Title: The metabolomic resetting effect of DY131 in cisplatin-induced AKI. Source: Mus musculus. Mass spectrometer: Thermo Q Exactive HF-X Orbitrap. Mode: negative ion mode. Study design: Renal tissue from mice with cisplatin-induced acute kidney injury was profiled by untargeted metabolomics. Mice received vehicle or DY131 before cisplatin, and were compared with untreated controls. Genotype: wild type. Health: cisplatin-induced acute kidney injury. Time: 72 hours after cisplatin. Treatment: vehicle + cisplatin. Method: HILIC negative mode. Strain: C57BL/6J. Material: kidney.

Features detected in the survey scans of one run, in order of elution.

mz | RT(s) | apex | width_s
340.203 | 680 | 2.3e4 | 9
212.092 | 680 | 1.8e4 | 22
201.024 | 682 | 3.9e4 | 23
77.968 | 682 | 3.4e4 | 55
180.041 | 683 | 2.8e4 | 10
192.066 | 683 | 2.1e4 | 11
99.005 | 686 | 8.3e4 | 9
181.034 | 687 | 2.0e4 | 13
74.024 | 687 | 1.9e4 | 8
314.928 | 688 | 4.1e4 | 28
168.066 | 688 | 2.8e4 | 9
211.108 | 690 | 2.6e4 | 36
149.001 | 690 | 2.4e4 | 27
182.988 | 690 | 1.9e4 | 8
183.004 | 692 | 2.9e4 | 16
182.081 | 692 | 2.2e4 | 18
210.008 | 692 | 1.6e4 | 7
100.039 | 693 | 2.6e4 | 14
184.937 | 693 | 1.6e4 | 10
135.030 | 698 | 6.3e4 | 11
191.055 | 698 | 2.5e4 | 47
223.027 | 698 | 2.1e4 | 11
310.174 | 699 | 4.2e4 | 25
334.938 | 699 | 2.8e4 | 28
116.070 | 700 | 8.5e4 | 25
185.154 | 700 | 3.6e4 | 17
100.003 | 700 | 3.3e4 | 8
164.034 | 701 | 3.4e4 | 31
258.957 | 701 | 3.0e4 | 14
237.091 | 703 | 1.7e4 | 9
201.019 | 704 | 3.3e4 | 10
185.081 | 706 | 3.3e4 | 6
134.972 | 707 | 5.9e4 | 7
180.041 | 707 | 3.5e4 | 15
170.056 | 707 | 2.0e4 | 9
308.187 | 708 | 3.5e4 | 55
160.039 | 714 | 2.2e4 | 21
135.030 | 715 | 7.1e4 | 7
269.212 | 717 | 2.0e4 | 9
